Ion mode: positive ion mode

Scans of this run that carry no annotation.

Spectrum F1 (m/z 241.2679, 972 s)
96.936  710; 116.067  868; 132.965  762; 166.015  762; 166.076  736; 182.113  946; 190.872  894; 193.048  841; 195.121  894; 196.140  815; 197.114  894; 218.009  999; 239.070  789; 239.129  815

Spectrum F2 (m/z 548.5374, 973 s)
87.043  170; 193.010  999; 193.038  124; 211.022  211; 221.138  80; 276.269  179; 298.353  198; 305.135  569; 306.142  248; 323.152  396; 324.143  81; 385.206  84; 435.285  96; 530.495  146

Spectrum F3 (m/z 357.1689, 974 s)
92.052  256; 103.078  288; 107.061  248; 132.989  368; 175.034  383; 241.162  272; 275.198  240; 285.054  288; 301.139  512; 339.343  256; 341.049  248; 355.278  999; 355.297  392; 355.325  368

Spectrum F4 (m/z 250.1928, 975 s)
148.163  236; 161.070  354; 161.114  254; 193.091  400; 196.961  436; 206.982  227; 209.146  236; 221.151  281; 224.090  263; 233.109  281; 234.045  263; 235.091  272; 241.987  999; 248.243  272

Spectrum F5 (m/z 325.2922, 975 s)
98.987  762; 120.055  736; 120.101  946; 131.083  789; 141.110  736; 171.034  736; 204.991  736; 206.110  841; 219.063  920; 239.084  789; 243.939  867; 263.979  736; 288.209  841; 307.079  999

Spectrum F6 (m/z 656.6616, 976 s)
95.085  208; 252.269  200; 264.269  605; 264.285  195; 265.273  277; 282.280  999; 283.282  492; 300.284  448; 300.289  497; 313.274  197; 620.587  271; 621.591  520; 638.610  535; 639.609  333

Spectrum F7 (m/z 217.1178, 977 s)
97.100  548; 114.096  490; 118.067  372; 118.087  411; 132.066  431; 133.087  509; 138.059  627; 144.029  451; 144.154  529; 146.096  686; 177.976  451; 190.164  431; 202.156  509; 217.118  999

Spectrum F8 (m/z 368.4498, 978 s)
91.053  376; 165.095  364; 227.121  999; 246.130  352; 285.880  447; 301.147  352; 328.232  411; 329.142  352; 329.170  881; 333.274  352; 337.921  411; 355.077  423; 366.378  364; 368.445  740

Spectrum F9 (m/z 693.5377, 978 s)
87.041  999; 101.069  412; 101.095  503; 175.139  713; 204.155  447; 227.162  265; 233.194  405; 285.202  307; 289.036  293; 291.217  377; 299.722  272; 343.249  286; 395.265  321; 471.943  307

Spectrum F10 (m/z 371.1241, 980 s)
133.067  215; 139.072  392; 168.064  215; 209.012  320; 227.125  438; 261.020  222; 283.032  385; 285.002  464; 342.135  242; 355.059  255; 355.070  411; 368.435  450; 369.190  261; 369.430  999

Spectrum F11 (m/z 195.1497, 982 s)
79.056  121; 95.082  150; 106.074  243; 107.047  558; 121.104  146; 132.103  142; 134.070  271; 135.044  999; 136.051  182; 137.111  121; 149.098  117; 151.111  226; 163.085  129; 176.151  121

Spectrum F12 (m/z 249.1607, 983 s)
81.070  188; 95.086  188; 96.005  205; 101.017  222; 106.063  230; 121.030  213; 160.914  230; 196.969  999; 206.894  290; 209.053  213; 209.112  213; 215.040  222; 241.973  222; 241.987  452

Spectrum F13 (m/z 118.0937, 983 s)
86.097  999

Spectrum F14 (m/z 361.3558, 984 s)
113.128  380; 138.063  380; 142.947  506; 151.099  380; 163.072  703; 164.081  422; 195.048  450; 211.250  380; 268.319  422; 288.146  380; 295.889  394; 313.035  732; 328.049  999; 359.347  380

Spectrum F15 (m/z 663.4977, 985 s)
147.147  188; 175.096  193; 175.133  397; 275.193  188; 284.699  287; 295.855  221; 313.719  182; 383.138  342; 439.205  999; 440.201  287; 467.334  199; 495.265  828; 607.398  464; 608.396  298

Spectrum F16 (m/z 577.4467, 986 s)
87.043  812; 117.090  511; 157.129  445; 175.133  626; 203.129  999; 233.178  549; 284.722  379; 337.227  291; 357.153  357; 435.301  395; 453.300  252; 470.312  313; 526.362  241; 528.383  241

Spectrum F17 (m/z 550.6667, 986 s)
101.074  263; 184.889  239; 272.260  186; 296.327  373; 298.348  999; 298.362  258; 299.353  277; 301.065  167; 355.071  234; 371.096  296; 417.110  253; 517.399  172; 535.468  225; 550.664  664

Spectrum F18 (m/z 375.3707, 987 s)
85.117  239; 107.964  289; 115.074  248; 152.115  289; 165.116  239; 207.987  281; 209.075  239; 238.034  239; 251.179  264; 310.307  256; 327.052  999; 333.246  248; 342.067  264; 357.137  446

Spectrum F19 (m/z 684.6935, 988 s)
225.044  312; 239.098  517; 264.263  294; 270.280  312; 282.274  999; 285.009  391; 299.064  268; 300.286  212; 310.308  366; 328.316  323; 359.027  535; 429.075  287; 429.090  357; 666.631  703

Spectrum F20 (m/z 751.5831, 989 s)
87.043  999; 99.089  465; 117.091  627; 118.093  511; 175.137  616; 231.076  441; 262.228  465; 270.704  453; 284.693  546; 284.710  790; 454.352  488; 702.501  511; 749.548  500; 749.580  488

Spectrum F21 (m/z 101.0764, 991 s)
86.059  999; 95.554  366

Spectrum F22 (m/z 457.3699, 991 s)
120.962  217; 120.970  146; 123.939  123; 136.952  113; 145.110  107; 233.095  226; 315.188  162; 345.172  129; 345.214  999; 345.291  116; 363.229  158; 386.236  136; 441.324  188; 457.371  382

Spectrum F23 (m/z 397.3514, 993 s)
125.134  240; 133.083  151; 195.119  364; 214.941  147; 231.055  169; 234.195  160; 288.869  147; 305.065  142; 328.135  142; 329.245  386; 357.142  999; 357.163  204; 395.269  151; 395.312  191

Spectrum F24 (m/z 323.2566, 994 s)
89.061  581; 123.959  436; 142.942  654; 174.044  563; 178.133  690; 182.949  472; 203.196  454; 204.065  454; 210.134  545; 236.144  454; 242.164  527; 251.177  418; 252.890  581; 279.091  999

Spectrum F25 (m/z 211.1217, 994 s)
87.045  666; 89.060  555; 93.065  500; 115.053  610; 137.081  805; 142.087  832; 149.132  999; 149.989  471; 166.060  638; 180.063  500; 180.078  943; 192.100  749; 196.086  666; 197.093  888

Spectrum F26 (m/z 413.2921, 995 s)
271.154  168; 301.141  999; 301.164  104; 302.142  235; 309.035  91; 319.145  177; 355.141  88; 357.151  164; 358.148  88; 374.131  127; 375.156  91; 411.314  123; 411.329  168; 411.342  145

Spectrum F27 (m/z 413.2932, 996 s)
91.055  46; 113.104  42; 140.069  54; 171.004  71; 180.176  43; 189.015  109; 301.140  999; 301.168  139; 302.144  183; 308.060  49; 319.148  68; 357.154  109; 411.317  76; 411.339  53

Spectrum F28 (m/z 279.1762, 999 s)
121.044  90; 125.013  98; 128.059  146; 134.099  71; 149.025  690; 167.036  90; 171.026  67; 171.042  165; 183.037  344; 201.039  275; 201.043  258; 219.055  999; 223.121  83; 277.251  69

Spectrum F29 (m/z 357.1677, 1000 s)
142.940  115; 144.957  108; 167.046  97; 187.021  129; 208.252  97; 209.053  119; 223.197  115; 268.297  108; 281.044  115; 284.174  101; 321.231  111; 355.148  999; 355.190  198; 355.303  126

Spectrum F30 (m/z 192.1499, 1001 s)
79.055  150; 89.038  199; 103.053  75; 105.070  946; 106.073  153; 107.049  449; 107.064  144; 108.904  99; 123.964  104; 129.068  75; 133.063  999; 133.104  75; 134.068  164; 135.044  561

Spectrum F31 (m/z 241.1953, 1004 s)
91.053  467; 109.101  548; 123.088  516; 130.066  644; 168.082  532; 169.102  435; 173.107  451; 180.203  435; 182.870  467; 183.079  467; 212.096  999; 215.042  612; 226.094  919; 239.079  580

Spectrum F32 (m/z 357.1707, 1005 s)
95.011  128; 142.931  172; 142.940  136; 165.132  141; 190.012  136; 203.078  136; 254.060  132; 298.327  141; 315.163  141; 327.048  216; 337.218  136; 355.147  999; 355.277  418; 355.305  132

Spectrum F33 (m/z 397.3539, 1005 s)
161.134  34; 179.053  34; 221.991  38; 297.128  36; 355.154  91; 356.003  48; 357.147  999; 357.176  34; 357.193  43; 358.145  193; 375.156  95; 395.297  45; 395.315  72; 397.357  613

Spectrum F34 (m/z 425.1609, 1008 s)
141.078  23; 222.976  24; 239.157  50; 342.169  25; 357.147  999; 357.173  97; 357.191  123; 358.141  104; 358.158  121; 359.134  36; 359.149  42; 371.159  28; 375.157  93; 385.186  57

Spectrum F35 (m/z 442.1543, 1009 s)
107.981  26; 187.147  28; 194.053  29; 289.169  27; 357.115  35; 357.146  999; 357.195  115; 358.149  180; 359.151  66; 373.124  313; 374.122  88; 375.130  38; 385.173  67; 414.154  37

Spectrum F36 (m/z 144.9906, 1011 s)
121.966  999; 121.978  159; 122.968  28; 122.989  12; 123.965  282; 135.979  13; 137.981  14

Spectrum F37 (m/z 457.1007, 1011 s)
123.940  104; 175.153  75; 357.146  461; 359.152  100; 371.126  129; 373.120  999; 374.127  108; 375.113  90; 375.156  129; 389.104  106; 391.092  77; 423.132  96; 455.075  81; 457.100  159

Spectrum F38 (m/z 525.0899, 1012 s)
190.899  91; 190.904  121; 190.908  75; 327.191  75; 357.146  999; 357.186  93; 358.145  126; 373.121  102; 375.156  83; 389.099  128; 495.833  179; 496.824  123; 522.594  132; 522.609  105

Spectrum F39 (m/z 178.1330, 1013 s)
81.885  39; 90.872  26; 91.053  999; 91.968  28; 92.056  85; 105.071  44; 109.053  50; 117.058  48; 117.070  52; 119.048  831; 119.073  54; 120.049  55; 121.102  50; 147.090  35

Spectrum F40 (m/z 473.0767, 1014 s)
96.925  276; 105.069  267; 140.067  732; 140.074  999; 149.036  267; 198.122  284; 270.979  500; 275.170  284; 284.827  310; 389.096  646; 410.841  362; 426.812  284; 437.145  586; 459.280  448

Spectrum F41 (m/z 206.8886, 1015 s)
79.051  212; 81.032  166; 103.055  228; 104.061  383; 105.033  466; 106.063  595; 107.052  342; 118.091  186; 140.074  166; 141.074  290; 147.083  285; 149.059  999; 157.063  321; 191.132  171

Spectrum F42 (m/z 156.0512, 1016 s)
86.948  206; 102.948  557; 104.985  427; 116.971  999; 117.070  259; 117.946  206; 131.955  229; 133.966  259; 135.054  206; 136.043  198; 146.941  221; 147.957  351; 148.959  244; 150.004  214

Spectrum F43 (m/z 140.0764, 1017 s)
88.010  173; 96.971  165; 98.894  131; 102.954  146; 106.013  144; 115.964  424; 116.973  999; 116.983  471; 117.943  204; 117.970  139; 128.953  146; 133.974  384; 135.957  254; 135.974  152

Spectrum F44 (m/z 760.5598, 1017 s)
109.100  49; 239.237  108; 250.934  77; 263.232  80; 286.923  58; 288.879  49; 337.274  90; 350.277  102; 573.480  51; 575.505  999; 575.558  74; 576.469  71; 576.507  382; 577.510  100

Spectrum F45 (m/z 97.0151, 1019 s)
72.936  173; 87.016  466; 88.945  165; 89.936  173; 90.949  999; 95.101  278; 97.017  293

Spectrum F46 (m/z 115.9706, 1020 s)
83.930  612; 84.935  571; 86.095  612; 91.949  612; 96.973  856; 100.007  877; 101.958  612; 102.946  999; 103.977  632; 104.019  754; 105.022  714; 107.940  612; 108.957  571; 114.044  612

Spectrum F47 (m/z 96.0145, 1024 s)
77.882  140; 87.003  999; 88.970  271; 89.938  261; 90.947  616; 90.955  318

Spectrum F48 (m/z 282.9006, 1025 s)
205.018  264; 208.892  226; 213.903  216; 224.896  322; 226.892  375; 231.897  927; 236.882  764; 244.905  230; 249.910  672; 254.892  274; 258.891  413; 258.896  346; 259.894  999; 259.909  355

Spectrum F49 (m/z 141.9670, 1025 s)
83.928  298; 84.957  712; 85.944  379; 100.016  436; 100.088  402; 102.950  999; 115.971  413; 116.970  792; 118.934  298; 118.951  344; 126.988  298; 131.962  677; 131.974  758; 136.951  930

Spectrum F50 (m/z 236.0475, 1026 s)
88.969  143; 102.944  217; 106.976  163; 125.004  205; 135.968  124; 152.993  217; 153.959  201; 158.976  290; 176.025  139; 176.984  999; 177.993  186; 178.997  139; 193.964  244; 194.987  240

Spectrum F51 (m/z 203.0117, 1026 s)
84.961  326; 90.950  290; 124.950  275; 131.973  520; 132.961  280; 136.955  525; 136.966  270; 148.992  387; 149.983  459; 150.979  836; 154.963  285; 159.968  999; 177.982  301; 180.977  311

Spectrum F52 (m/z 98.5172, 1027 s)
72.938  269; 72.944  144; 73.941  137; 87.005  999; 87.944  175; 90.947  425; 96.009  206; 97.007  893

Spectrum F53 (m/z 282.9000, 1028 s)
206.889  372; 208.881  999; 224.878  408; 224.902  481; 226.892  652; 231.897  767; 232.892  366; 236.887  457; 238.878  311; 249.909  481; 254.884  634; 257.868  317; 259.892  731; 277.906  329

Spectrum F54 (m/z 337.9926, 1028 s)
213.885  295; 215.897  535; 216.865  501; 217.900  438; 226.898  809; 232.859  215; 236.876  337; 256.891  333; 272.857  999; 272.897  202; 273.855  232; 274.851  299; 274.892  341; 296.895  282

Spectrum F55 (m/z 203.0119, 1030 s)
72.935  302; 84.963  338; 108.955  290; 113.964  752; 118.943  470; 123.957  231; 131.974  589; 132.961  342; 134.958  255; 136.952  999; 148.975  251; 149.985  450; 159.968  569; 176.985  553

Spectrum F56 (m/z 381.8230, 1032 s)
197.888  513; 215.897  311; 225.874  344; 226.891  999; 228.898  305; 252.865  324; 254.879  409; 271.866  311; 280.862  474; 296.939  895; 301.804  337; 322.825  324; 354.805  305; 359.809  376

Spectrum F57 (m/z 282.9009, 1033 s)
115.973  239; 118.942  398; 153.957  652; 178.996  811; 180.012  261; 182.007  391; 201.922  340; 223.044  246; 226.890  999; 226.906  290; 236.878  709; 253.875  261; 254.892  369; 260.913  268

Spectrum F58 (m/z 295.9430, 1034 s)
104.950  330; 113.964  500; 209.889  401; 214.942  687; 215.905  437; 224.927  999; 226.063  339; 243.849  446; 252.921  553; 253.880  767; 253.890  571; 254.893  606; 276.873  455; 277.871  312

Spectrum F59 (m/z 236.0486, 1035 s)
117.957  161; 125.002  229; 134.953  142; 134.985  144; 152.995  226; 153.959  133; 155.958  166; 162.974  177; 176.985  999; 177.007  136; 177.978  182; 178.999  155; 194.994  231; 213.886  155

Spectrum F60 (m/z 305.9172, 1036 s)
198.896  176; 213.882  293; 215.901  464; 226.893  999; 231.897  207; 253.879  535; 253.896  328; 254.885  476; 255.868  164; 276.898  195; 278.895  195; 281.883  203; 282.871  273; 282.882  429

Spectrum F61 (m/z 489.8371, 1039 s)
225.879  959; 226.892  653; 305.814  706; 334.801  519; 336.809  999; 336.823  613; 337.803  573; 354.816  559; 356.814  626; 381.806  626; 409.799  506; 420.780  546; 420.826  733; 446.813  626

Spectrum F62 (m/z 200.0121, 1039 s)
84.960  208; 99.947  175; 113.952  175; 113.963  515; 131.975  449; 132.966  205; 132.993  228; 136.956  203; 141.955  299; 148.975  185; 148.989  330; 159.969  999; 176.982  208; 177.979  249

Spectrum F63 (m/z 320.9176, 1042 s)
180.885  128; 197.888  144; 198.899  166; 208.882  300; 213.886  137; 214.895  139; 215.903  420; 215.927  126; 221.915  121; 226.891  999; 226.914  236; 253.876  178; 254.889  395; 280.903  128

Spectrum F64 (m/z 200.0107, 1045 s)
99.947  205; 100.968  260; 113.966  503; 128.955  168; 131.973  523; 148.976  270; 148.989  202; 149.984  366; 159.971  999; 160.974  195; 162.967  243; 176.983  329; 177.981  240; 180.980  373

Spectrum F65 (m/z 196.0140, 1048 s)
84.938  226; 85.944  187; 107.047  999; 111.962  203; 119.963  250; 135.042  601; 136.044  515; 138.066  297; 138.964  203; 146.970  429; 160.998  187; 167.010  203; 177.071  187; 190.965  203

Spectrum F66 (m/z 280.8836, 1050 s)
135.944  196; 136.952  525; 149.024  807; 153.956  999; 160.988  177; 162.967  264; 176.985  327; 177.988  191; 178.997  492; 196.002  203; 203.999  161; 219.054  173; 238.051  181; 279.094  778

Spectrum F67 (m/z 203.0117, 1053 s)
90.946  479; 100.966  395; 118.948  697; 131.976  672; 132.989  428; 136.953  974; 146.992  512; 148.982  420; 148.990  311; 150.975  378; 159.968  999; 165.035  495; 176.984  638; 176.992  680

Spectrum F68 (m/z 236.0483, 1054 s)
100.967  100; 106.998  96; 118.942  91; 125.004  311; 130.979  185; 132.994  192; 135.946  94; 136.952  204; 162.964  98; 176.983  999; 177.979  129; 190.999  98; 193.025  91; 194.999  108

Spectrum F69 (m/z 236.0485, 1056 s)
97.009  132; 118.943  140; 132.996  265; 135.974  125; 136.951  158; 153.962  138; 158.976  228; 159.973  143; 175.017  208; 176.984  999; 177.982  291; 193.030  195; 194.990  176; 195.020  132

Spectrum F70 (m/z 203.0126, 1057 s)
90.947  604; 102.945  338; 113.967  758; 124.954  459; 131.974  370; 132.954  451; 132.976  346; 132.998  790; 136.951  653; 150.978  403; 159.970  387; 160.972  749; 176.981  999; 177.978  387

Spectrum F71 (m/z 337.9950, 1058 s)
180.888  366; 198.903  219; 199.900  229; 213.883  258; 215.898  361; 224.924  278; 226.891  999; 252.881  283; 253.874  361; 254.888  624; 272.851  351; 293.899  327; 296.940  249; 297.960  268

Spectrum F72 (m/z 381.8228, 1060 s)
196.904  306; 197.893  250; 208.879  206; 213.917  200; 224.927  212; 226.891  999; 253.007  231; 264.930  244; 269.874  337; 275.884  231; 295.847  200; 296.941  462; 320.899  225; 352.971  225

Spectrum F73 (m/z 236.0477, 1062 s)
106.994  167; 118.943  158; 135.941  129; 136.951  144; 148.077  94; 148.989  132; 153.954  152; 158.974  249; 162.967  105; 172.984  108; 175.997  97; 176.986  999; 194.991  223; 195.982  152

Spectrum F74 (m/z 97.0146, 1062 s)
83.952  391; 85.010  203; 86.506  449; 87.006  999; 91.678  188

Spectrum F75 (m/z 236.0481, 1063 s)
106.988  162; 117.958  329; 125.002  603; 136.954  342; 153.000  203; 153.960  225; 161.986  234; 175.012  234; 176.981  999; 176.998  274; 193.033  162; 193.054  166; 194.992  364; 195.991  211

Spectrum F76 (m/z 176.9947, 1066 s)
106.993  451; 107.949  234; 115.992  185; 116.954  177; 118.942  427; 118.977  242; 127.971  306; 137.041  999; 138.030  234; 148.989  210; 149.987  250; 153.956  218; 155.063  274; 163.919  266

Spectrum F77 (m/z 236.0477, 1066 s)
90.948  234; 117.956  70; 125.005  136; 135.968  66; 153.950  112; 164.992  70; 174.988  108; 175.018  94; 176.983  999; 177.007  100; 179.001  130; 193.029  110; 194.993  140; 195.996  88

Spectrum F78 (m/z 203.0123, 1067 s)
113.964  443; 114.982  191; 118.941  323; 132.968  305; 132.977  257; 133.011  215; 136.952  999; 146.936  257; 149.991  197; 153.967  191; 159.972  311; 159.998  293; 176.984  269; 176.997  197

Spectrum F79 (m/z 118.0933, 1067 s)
87.964  371; 90.949  771; 95.010  999; 109.987  599; 112.001  771; 113.032  314; 113.962  485; 113.983  685

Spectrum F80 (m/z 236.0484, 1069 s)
90.947  147; 97.006  140; 125.000  211; 125.015  133; 135.968  187; 136.954  218; 145.963  115; 153.957  173; 158.975  243; 167.042  117; 175.018  236; 176.984  999; 194.990  131; 196.005  96

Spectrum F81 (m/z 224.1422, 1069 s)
79.056  198; 91.053  640; 91.061  248; 91.070  175; 93.069  999; 93.079  202; 103.057  217; 120.958  122; 121.064  671; 122.066  221; 138.998  141; 149.027  244; 153.028  122; 165.054  980

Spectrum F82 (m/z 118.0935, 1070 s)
88.940  650; 91.053  624; 96.009  800; 99.950  699; 101.023  849; 109.067  325; 111.982  999; 112.988  549; 113.965  549; 114.134  549

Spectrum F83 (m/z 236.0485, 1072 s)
100.965  148; 106.994  141; 117.959  199; 118.940  199; 125.001  206; 135.944  168; 135.972  172; 136.962  113; 152.999  175; 153.956  192; 158.969  168; 176.986  999; 177.007  220; 193.027  336

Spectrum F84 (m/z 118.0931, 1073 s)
72.937  523; 94.019  785; 99.954  595; 103.060  714; 105.015  476; 110.017  999; 111.022  262; 113.967  452

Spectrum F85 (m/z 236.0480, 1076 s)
107.005  97; 117.961  195; 118.939  147; 125.004  401; 135.944  134; 136.960  175; 144.960  109; 153.949  145; 176.986  999; 177.986  134; 178.170  100; 193.028  147; 194.991  200; 211.942  150

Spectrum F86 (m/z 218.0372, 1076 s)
100.966  99; 114.983  110; 130.978  238; 132.996  242; 135.942  141; 136.953  251; 141.958  117; 148.988  110; 154.965  159; 159.969  140; 162.965  107; 174.993  110; 176.985  999; 194.990  160

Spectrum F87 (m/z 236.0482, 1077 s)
90.945  231; 91.056  87; 100.969  126; 125.005  271; 135.967  126; 136.956  213; 153.954  145; 159.982  92; 175.014  139; 176.983  999; 185.940  87; 193.031  137; 193.991  87; 194.993  195

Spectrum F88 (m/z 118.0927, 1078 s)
83.931  647; 87.002  999; 90.948  823; 96.008  353; 97.990  764; 99.957  353; 100.951  793; 102.948  706; 113.964  734

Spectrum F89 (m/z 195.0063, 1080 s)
79.030  67; 92.068  93; 107.047  999; 114.091  73; 117.934  160; 135.036  113; 135.046  553; 135.065  180; 137.054  153; 140.950  140; 148.986  100; 153.961  213; 178.966  153; 188.922  293

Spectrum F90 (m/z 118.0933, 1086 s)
88.044  974; 92.971  463; 96.012  853; 106.945  780; 113.957  512; 113.965  487; 114.063  999

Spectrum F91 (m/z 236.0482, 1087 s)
90.946  168; 106.991  261; 125.002  558; 135.946  234; 135.961  117; 136.954  207; 150.969  137; 151.976  234; 155.987  140; 158.969  203; 174.985  133; 176.984  999; 188.925  137; 193.029  402
